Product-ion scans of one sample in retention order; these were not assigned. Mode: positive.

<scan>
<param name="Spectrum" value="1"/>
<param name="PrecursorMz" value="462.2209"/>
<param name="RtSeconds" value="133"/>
<mass>127.081 138.049 151.045 237.114 263.884 266.105 321.211 334.164 335.168 336.165 339.215 340.211 350.859 417.202 418.203 445.194 446.199 462.221</mass>
<ab>0.075 0.094 0.076 0.071 0.058 0.089 0.068 0.633 0.097 0.062 0.076 0.059 0.062 0.376 0.064 0.214 0.060 1.000</ab>
</scan>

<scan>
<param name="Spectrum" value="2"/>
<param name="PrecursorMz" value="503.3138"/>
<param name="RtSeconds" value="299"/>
<mass>162.052 242.149 244.068 244.163 245.167 246.140 246.169 258.142 258.181 259.180 260.158 261.161 262.163 396.714</mass>
<ab>0.033 0.079 0.024 1.000 0.222 0.036 0.034 0.063 0.059 0.024 0.915 0.195 0.048 0.020</ab>
</scan>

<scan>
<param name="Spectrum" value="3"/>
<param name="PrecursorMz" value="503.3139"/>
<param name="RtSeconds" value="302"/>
<mass>242.147 244.164 245.166 246.143 247.144 256.163 258.141 258.179 260.158 261.161</mass>
<ab>0.053 1.000 0.174 0.274 0.043 0.025 0.102 0.069 0.978 0.162</ab>
</scan>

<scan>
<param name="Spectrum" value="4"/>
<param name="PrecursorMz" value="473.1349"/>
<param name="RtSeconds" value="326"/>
<mass>266.976 361.088 409.165 410.168 411.169 417.073 455.123 473.136</mass>
<ab>0.027 0.021 1.000 0.131 0.055 0.030 0.034 0.636</ab>
</scan>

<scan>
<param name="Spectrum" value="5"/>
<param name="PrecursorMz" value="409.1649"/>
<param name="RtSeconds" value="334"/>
<mass>178.102 209.056 242.903 247.019 274.882 282.165 292.900 299.900 301.358 310.911 321.205 322.196 339.212 340.213 341.223 350.864 352.861 409.163</mass>
<ab>0.082 0.086 0.087 0.084 0.083 0.084 0.140 0.084 0.084 0.125 0.379 0.099 0.614 0.199 0.126 0.140 0.092 1.000</ab>
</scan>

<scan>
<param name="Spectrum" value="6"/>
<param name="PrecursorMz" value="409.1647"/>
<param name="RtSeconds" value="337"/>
<mass>162.055 196.939 243.108 258.182 264.056 272.037 316.840 321.202 329.329 332.858 334.853 339.209 340.216 352.863 357.224 368.864 370.872 409.164</mass>
<ab>0.161 0.163 0.144 0.222 0.155 0.146 0.271 0.799 0.163 0.172 0.358 0.909 0.394 0.172 0.267 0.159 0.307 1.000</ab>
</scan>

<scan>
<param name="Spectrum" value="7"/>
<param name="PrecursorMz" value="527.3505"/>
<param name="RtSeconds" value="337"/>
<mass>256.162 257.171 258.179 259.181 260.181 268.160 270.178 271.181 272.188 274.172</mass>
<ab>0.093 0.024 0.809 0.137 0.020 0.029 1.000 0.176 0.030 0.129</ab>
</scan>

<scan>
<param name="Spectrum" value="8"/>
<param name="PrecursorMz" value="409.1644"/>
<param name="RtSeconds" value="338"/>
<mass>172.961 201.933 214.917 220.171 310.909 314.842 316.842 321.201 323.213 334.852 336.858 339.209 340.212 357.223 359.233 368.867 370.873 409.165</mass>
<ab>0.119 0.202 0.198 0.117 0.150 0.148 0.159 0.559 0.166 0.155 0.129 0.584 0.284 0.212 0.207 0.188 0.255 1.000</ab>
</scan>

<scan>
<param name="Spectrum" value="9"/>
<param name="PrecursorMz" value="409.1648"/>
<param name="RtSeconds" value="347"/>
<mass>145.006 146.065 211.991 219.064 242.934 289.107 314.883 316.837 321.200 322.206 329.886 334.849 339.213 357.223 368.879 370.873 399.349 409.165</mass>
<ab>0.115 0.112 0.110 0.112 0.112 0.110 0.117 0.162 0.350 0.126 0.126 0.293 0.512 0.237 0.221 0.163 0.110 1.000</ab>
</scan>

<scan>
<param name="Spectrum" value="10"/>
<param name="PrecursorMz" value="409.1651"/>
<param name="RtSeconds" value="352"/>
<mass>163.817 182.982 210.990 274.139 292.890 294.076 303.829 316.838 321.201 339.212 340.216 346.417 350.874 357.219 358.226 361.212 370.871 409.163</mass>
<ab>0.082 0.072 0.077 0.078 0.072 0.080 0.076 0.140 0.151 0.396 0.073 0.076 0.173 0.085 0.080 0.111 0.149 1.000</ab>
</scan>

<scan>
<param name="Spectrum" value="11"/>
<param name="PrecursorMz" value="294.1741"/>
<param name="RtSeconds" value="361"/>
<mass>64.064 159.064 172.072 184.069 184.092 185.081 193.024 195.022 196.013 197.081 198.085 204.872 206.031 207.032 209.018 210.023 215.889 273.006</mass>
<ab>0.136 0.405 0.250 0.256 0.136 0.218 1.000 0.215 0.163 0.161 0.161 0.136 0.337 0.140 0.205 0.191 0.183 0.150</ab>
</scan>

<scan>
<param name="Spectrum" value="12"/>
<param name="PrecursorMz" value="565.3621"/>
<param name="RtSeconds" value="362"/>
<mass>272.194 273.196 274.196 275.198 284.198 288.188 289.193 290.193 291.192 292.160 293.160 294.175 295.178 296.188 297.196 312.184 313.186 494.383</mass>
<ab>0.153 0.061 0.056 0.026 0.022 0.035 0.061 0.028 0.025 0.095 0.033 1.000 0.238 0.034 0.032 0.094 0.025 0.022</ab>
</scan>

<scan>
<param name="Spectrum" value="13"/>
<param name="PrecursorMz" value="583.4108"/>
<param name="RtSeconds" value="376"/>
<mass>284.193 285.195 286.209 287.169 287.211 288.217 296.192 297.197 298.209 299.212 300.215 302.203</mass>
<ab>0.223 0.048 0.772 0.023 0.163 0.026 0.092 0.020 1.000 0.218 0.034 0.022</ab>
</scan>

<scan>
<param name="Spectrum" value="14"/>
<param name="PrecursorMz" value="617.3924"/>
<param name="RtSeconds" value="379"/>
<mass>156.866 234.947 269.282 276.150 298.205 302.203 303.210 305.181 314.204 315.207 316.213 319.174 320.190 321.192 322.201 336.147 336.188 338.197</mass>
<ab>0.071 0.074 0.073 0.155 0.184 0.429 0.118 0.067 0.253 0.144 0.072 0.120 1.000 0.299 0.126 0.093 0.069 0.090</ab>
</scan>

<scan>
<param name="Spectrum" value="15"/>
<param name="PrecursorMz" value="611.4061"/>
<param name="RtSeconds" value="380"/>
<mass>286.201 290.885 292.907 296.193 296.331 297.199 298.209 299.213 302.204 310.211 312.188 312.228 314.203 315.208 316.211 327.363 429.297 530.777</mass>
<ab>0.073 0.080 0.055 0.101 0.073 0.052 0.985 0.260 0.113 0.059 0.072 0.102 1.000 0.257 0.087 0.066 0.059 0.060</ab>
</scan>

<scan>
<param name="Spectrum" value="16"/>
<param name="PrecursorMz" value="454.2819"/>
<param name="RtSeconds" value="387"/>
<mass>67.914 98.980 124.011 155.007 257.240 282.275 283.274 313.265 314.268 315.262 331.155 350.870 367.169 369.360 370.869 371.878 405.151 429.820</mass>
<ab>0.090 0.101 0.095 0.148 0.174 0.198 0.112 1.000 0.185 0.189 0.090 0.091 0.092 0.093 0.156 0.090 0.122 0.090</ab>
</scan>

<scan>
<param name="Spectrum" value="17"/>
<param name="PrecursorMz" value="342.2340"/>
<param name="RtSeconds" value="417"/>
<mass>159.064 160.069 162.048 172.071 173.078 174.048 175.058 186.091 188.063 195.029 200.104 214.117 216.098 225.110 254.142 324.225 325.229 342.235</mass>
<ab>0.791 0.182 0.269 0.502 0.233 0.178 0.198 0.198 0.277 0.147 0.190 0.223 0.229 0.172 0.213 0.337 0.163 1.000</ab>
</scan>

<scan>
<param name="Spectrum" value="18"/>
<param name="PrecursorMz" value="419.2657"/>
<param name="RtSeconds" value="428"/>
<mass>112.046 130.005 142.056 172.067 182.076 207.007 259.044 264.923 284.871 291.055 292.074 293.138 302.883 323.769 355.190 357.240 383.347 419.267</mass>
<ab>0.117 0.121 0.205 0.165 0.112 0.104 0.130 0.123 0.112 0.114 0.125 0.148 0.115 0.128 0.121 0.132 0.183 1.000</ab>
</scan>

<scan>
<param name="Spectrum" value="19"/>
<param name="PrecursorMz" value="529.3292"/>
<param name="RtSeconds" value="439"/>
<mass>242.146 260.156 270.178 288.190 289.191 301.090 313.085 340.252 385.186 386.186 413.207 509.305 510.302 511.319 512.319 513.328 527.316 529.327</mass>
<ab>0.093 0.050 0.075 0.036 0.045 0.063 0.039 0.028 0.054 0.082 0.057 0.113 0.052 1.000 0.372 0.072 0.091 0.089</ab>
</scan>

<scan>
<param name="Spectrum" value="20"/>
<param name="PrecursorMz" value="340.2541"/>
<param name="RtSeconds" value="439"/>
<mass>153.109 159.063 168.047 172.071 173.078 174.048 174.085 185.076 186.088 194.915 214.120 228.131 242.143 295.189 298.204 321.206 338.240 340.254</mass>
<ab>0.054 0.176 0.049 0.204 0.100 0.087 0.066 0.096 0.054 0.051 0.075 0.102 0.070 0.071 0.057 0.052 0.056 1.000</ab>
</scan>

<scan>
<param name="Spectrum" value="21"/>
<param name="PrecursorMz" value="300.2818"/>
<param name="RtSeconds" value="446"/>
<mass>48.924 120.041 149.892 159.061 159.136 160.071 172.070 173.074 175.059 185.075 187.095 188.067 194.902 212.135 212.908 284.160 284.891 298.209</mass>
<ab>0.257 0.298 0.257 0.597 0.276 0.325 0.407 0.280 0.548 0.429 0.280 0.321 0.526 0.265 0.332 0.302 0.280 1.000</ab>
</scan>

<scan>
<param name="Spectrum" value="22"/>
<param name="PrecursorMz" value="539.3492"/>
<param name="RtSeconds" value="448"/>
<mass>244.161 245.166 258.181 260.154 272.196 281.201 292.172 359.872 365.091 380.286 386.468 395.480 442.470 451.471 523.317 524.321 537.335 539.349</mass>
<ab>0.206 0.103 0.079 0.098 0.076 0.091 0.062 0.063 0.065 0.071 0.098 0.165 0.129 0.101 0.207 0.083 0.199 1.000</ab>
</scan>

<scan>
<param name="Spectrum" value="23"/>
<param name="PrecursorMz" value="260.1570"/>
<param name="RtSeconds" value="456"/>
<mass>104.048 124.853 145.949 147.066 159.066 172.071 173.078 175.058 176.060 188.065 192.021 198.913 199.906 218.925 234.934 236.937 258.178 260.157</mass>
<ab>0.090 0.099 0.090 0.234 0.201 0.140 0.141 1.000 0.269 0.153 0.097 0.133 0.100 0.157 0.203 0.143 0.306 0.937</ab>
</scan>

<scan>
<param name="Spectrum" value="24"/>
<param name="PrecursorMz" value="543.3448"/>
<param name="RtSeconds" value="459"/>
<mass>242.151 244.165 258.141 260.158 270.174 301.090 324.865 385.175 395.470 396.469 451.476 524.335 524.405 525.335 526.335 527.341 540.359 541.370</mass>
<ab>0.097 0.115 0.120 0.171 0.150 0.132 0.097 0.101 0.199 0.200 0.228 0.115 0.108 1.000 0.558 0.195 0.101 0.205</ab>
</scan>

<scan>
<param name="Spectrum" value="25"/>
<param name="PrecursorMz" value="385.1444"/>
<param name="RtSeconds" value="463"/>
<mass>97.033 146.055 200.971 210.967 212.915 229.120 236.893 242.150 256.993 261.866 275.110 277.139 332.864 338.373 339.208 352.224 370.247 377.733</mass>
<ab>0.817 0.781 0.659 0.695 0.744 0.732 0.707 0.817 0.805 0.732 0.720 0.744 0.768 1.000 0.903 0.720 0.683 0.768</ab>
</scan>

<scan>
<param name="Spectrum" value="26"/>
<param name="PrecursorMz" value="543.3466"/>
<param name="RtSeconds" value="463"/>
<mass>159.066 186.863 244.164 267.060 272.158 386.477 395.475 451.746 490.768 522.233 523.326 524.396 525.332 526.334 527.307 540.367 541.323 541.370</mass>
<ab>0.202 0.227 0.405 0.199 0.421 0.382 0.582 0.202 0.194 0.202 0.216 0.354 1.000 0.208 0.213 0.354 0.197 0.247</ab>
</scan>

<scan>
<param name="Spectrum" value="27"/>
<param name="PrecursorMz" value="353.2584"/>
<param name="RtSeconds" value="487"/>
<mass>97.098 128.067 138.928 149.125 172.076 184.065 185.082 198.088 201.854 219.852 240.895 242.039 246.054 260.162 299.175 301.151 312.884 327.707</mass>
<ab>0.903 0.699 0.631 0.631 0.650 0.942 0.738 0.670 0.612 0.757 0.592 0.583 0.583 0.631 1.000 0.592 0.612 0.583</ab>
</scan>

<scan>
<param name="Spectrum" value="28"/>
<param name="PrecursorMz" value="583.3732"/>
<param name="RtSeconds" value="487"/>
<mass>244.170 268.162 288.186 296.194 298.206 322.098 329.117 439.225 441.240 491.253 563.348 564.355 565.363 566.368 567.366 581.358 581.403 583.373</mass>
<ab>0.128 0.079 0.169 0.084 0.117 0.096 0.097 0.071 0.100 0.098 0.310 0.141 1.000 0.456 0.153 0.112 0.076 0.157</ab>
</scan>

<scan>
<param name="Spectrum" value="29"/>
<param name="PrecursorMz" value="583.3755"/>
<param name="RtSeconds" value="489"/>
<mass>226.116 244.166 286.175 287.005 288.188 297.192 298.211 413.209 439.228 440.250 441.240 466.230 563.349 565.365 566.367 567.364 581.362 583.379</mass>
<ab>0.057 0.061 0.063 0.067 0.108 0.070 0.058 0.107 0.070 0.059 0.140 0.061 0.195 1.000 0.449 0.096 0.115 0.155</ab>
</scan>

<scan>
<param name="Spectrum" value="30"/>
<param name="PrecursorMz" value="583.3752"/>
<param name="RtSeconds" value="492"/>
<mass>124.074 152.834 244.165 269.011 270.178 286.175 288.189 297.206 298.213 312.193 314.201 411.195 439.225 565.364 566.376 567.375 581.356 583.372</mass>
<ab>0.141 0.149 0.195 0.141 0.288 0.160 0.369 0.224 0.205 0.154 0.187 0.199 0.278 1.000 0.185 0.357 0.176 0.243</ab>
</scan>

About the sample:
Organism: Pseudomonas aeruginosa
MS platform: maXis
Study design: Crude extracts of Pseudomonas aeruginosa clinical isolates were profiled by LC-MS, with PAO1 reference strain runs and blanks included.
Extract: crude extract
Method: maXis
Strain: clinical isolate
Project: Pseudomonas aeruginosa clinic isolates crude extraction Dataset
MassIVE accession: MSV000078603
